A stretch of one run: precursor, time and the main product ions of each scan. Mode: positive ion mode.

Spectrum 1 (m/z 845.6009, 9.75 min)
227.2025 : 1 | 228.2057 : 1 | 845.6021 : 100

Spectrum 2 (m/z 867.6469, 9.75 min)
227.2018 : 100 | 228.2047 : 16 | 865.6407 : 19 | 867.6520 : 4

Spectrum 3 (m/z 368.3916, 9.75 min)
200.2010 : 33 | 299.0602 : 5 | 368.3908 : 100

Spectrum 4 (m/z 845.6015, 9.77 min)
227.2018 : 1 | 228.2058 : 1 | 845.6016 : 100

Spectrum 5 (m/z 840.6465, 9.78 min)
227.2020 : 100 | 228.2056 : 18 | 840.6512 : 8

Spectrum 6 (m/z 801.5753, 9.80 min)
227.2021 : 1 | 228.2057 : 1 | 801.5755 : 100

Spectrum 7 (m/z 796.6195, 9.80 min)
227.2019 : 100 | 228.2054 : 15 | 796.6180 : 7

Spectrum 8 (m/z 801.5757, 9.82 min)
227.2024 : 1 | 228.2048 : 1 | 801.5754 : 100

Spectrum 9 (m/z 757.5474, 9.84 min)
227.2018 : 1 | 757.5487 : 100

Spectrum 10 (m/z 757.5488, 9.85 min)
757.5489 : 100

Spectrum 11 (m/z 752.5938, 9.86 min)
227.2021 : 100 | 228.2052 : 15 | 752.5921 : 5

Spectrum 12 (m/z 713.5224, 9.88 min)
713.5219 : 100

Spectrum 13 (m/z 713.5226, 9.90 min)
713.5228 : 100

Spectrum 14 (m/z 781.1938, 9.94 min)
73.0460 : 2 | 107.9666 : 3 | 223.0629 : 2 | 224.0628 : 3 | 225.0606 : 2 | 268.0016 : 2 | 284.8144 : 4 | 297.0818 : 3 | 299.0629 : 4 | 342.7730 : 6 | 355.0724 : 5 | 356.0734 : 7 | 357.0683 : 4 | 359.0290 : 2 | 361.0286 : 4 | 374.1027 : 2 | 400.7262 : 3 | 781.1914 : 100

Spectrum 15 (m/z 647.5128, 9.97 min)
140.9046 : 8 | 147.1169 : 12 | 184.8906 : 7 | 190.9015 : 6 | 227.2021 : 100 | 228.2063 : 19 | 284.8143 : 9 | 291.1111 : 9 | 347.1791 : 31 | 348.1811 : 7 | 441.2964 : 19 | 591.3994 : 6

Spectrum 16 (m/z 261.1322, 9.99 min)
132.0574 : 5 | 147.1189 : 5 | 210.8848 : 5 | 245.1544 : 5 | 261.1313 : 100

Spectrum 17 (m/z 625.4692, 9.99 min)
477.9921 : 5 | 540.0095 : 11 | 558.0212 : 4 | 622.0326 : 100 | 623.0355 : 25 | 625.4689 : 43

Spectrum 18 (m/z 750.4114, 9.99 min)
709.3862 : 100 | 710.3876 : 48 | 711.3826 : 47 | 712.3873 : 17

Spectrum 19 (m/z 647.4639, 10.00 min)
147.1185 : 5 | 184.8922 : 3 | 284.8146 : 3 | 291.1155 : 5 | 292.1226 : 2 | 347.1757 : 11 | 441.2951 : 12 | 442.2986 : 3 | 591.3960 : 4 | 592.4041 : 2 | 647.4628 : 100

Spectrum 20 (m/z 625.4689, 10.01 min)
393.9727 : 3 | 475.9962 : 3 | 477.9912 : 6 | 540.0093 : 12 | 558.0198 : 5 | 622.0325 : 100 | 623.0353 : 23 | 625.4692 : 76

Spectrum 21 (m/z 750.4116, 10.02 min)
709.3849 : 100 | 710.3887 : 41 | 711.3850 : 54 | 712.3842 : 16 | 713.3853 : 3

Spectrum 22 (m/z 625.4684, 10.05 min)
393.9740 : 4 | 475.9969 : 3 | 477.9922 : 5 | 540.0082 : 13 | 558.0205 : 4 | 622.0328 : 100 | 623.0347 : 25

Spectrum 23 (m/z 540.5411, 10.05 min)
88.0772 : 6 | 102.0896 : 4 | 184.8881 : 5 | 256.2642 : 68 | 257.2693 : 11 | 274.2769 : 7 | 281.2941 : 5 | 282.2883 : 25 | 283.2666 : 45 | 284.2686 : 7 | 284.2977 : 41 | 285.3020 : 12 | 286.3038 : 4 | 299.3078 : 5 | 302.3091 : 6 | 311.2952 : 58 | 312.2940 : 8 | 371.1659 : 5 | 537.3435 : 5 | 538.3531 : 5 | 540.5363 : 100

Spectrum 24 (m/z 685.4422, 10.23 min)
190.9035 : 12 | 284.8152 : 5 | 342.7730 : 5 | 685.4360 : 100

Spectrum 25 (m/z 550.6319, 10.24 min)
140.0703 : 5 | 550.6325 : 100

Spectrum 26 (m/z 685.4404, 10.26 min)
80.9480 : 6 | 119.0862 : 10 | 158.9638 : 5 | 190.9039 : 21 | 284.8187 : 9 | 342.7710 : 6 | 685.4385 : 100

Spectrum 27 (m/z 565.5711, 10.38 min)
281.2963 : 24 | 282.2805 : 98 | 283.2822 : 18 | 284.2970 : 5 | 284.8228 : 5 | 299.3063 : 26 | 300.3088 : 4 | 309.3292 : 15 | 310.3132 : 100 | 311.3147 : 19 | 327.3385 : 26 | 328.3396 : 6 | 523.2242 : 3 | 563.3735 : 3 | 565.5711 : 11

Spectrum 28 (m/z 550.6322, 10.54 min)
323.7598 : 4 | 550.6321 : 100

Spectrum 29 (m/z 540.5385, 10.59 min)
80.9489 : 11 | 82.9436 : 10 | 102.0930 : 6 | 256.2640 : 79 | 257.2679 : 16 | 274.2715 : 11 | 282.2805 : 19 | 283.2640 : 39 | 284.2699 : 13 | 284.2955 : 28 | 285.3029 : 13 | 311.2978 : 55 | 312.2972 : 18 | 537.2426 : 7 | 537.3447 : 9 | 540.5389 : 100

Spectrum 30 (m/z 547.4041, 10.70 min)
193.0138 : 41 | 194.0177 : 5 | 211.0257 : 4 | 305.1398 : 100 | 306.1421 : 22 | 323.1522 : 8 | 545.3989 : 12

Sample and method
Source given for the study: Marine Sediment
MS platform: impact
This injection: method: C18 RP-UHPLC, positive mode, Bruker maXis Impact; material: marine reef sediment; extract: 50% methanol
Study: SEED Sediment Samples Dec 2018
Keywords: Marine Sediment, Reef, Soil
Accession: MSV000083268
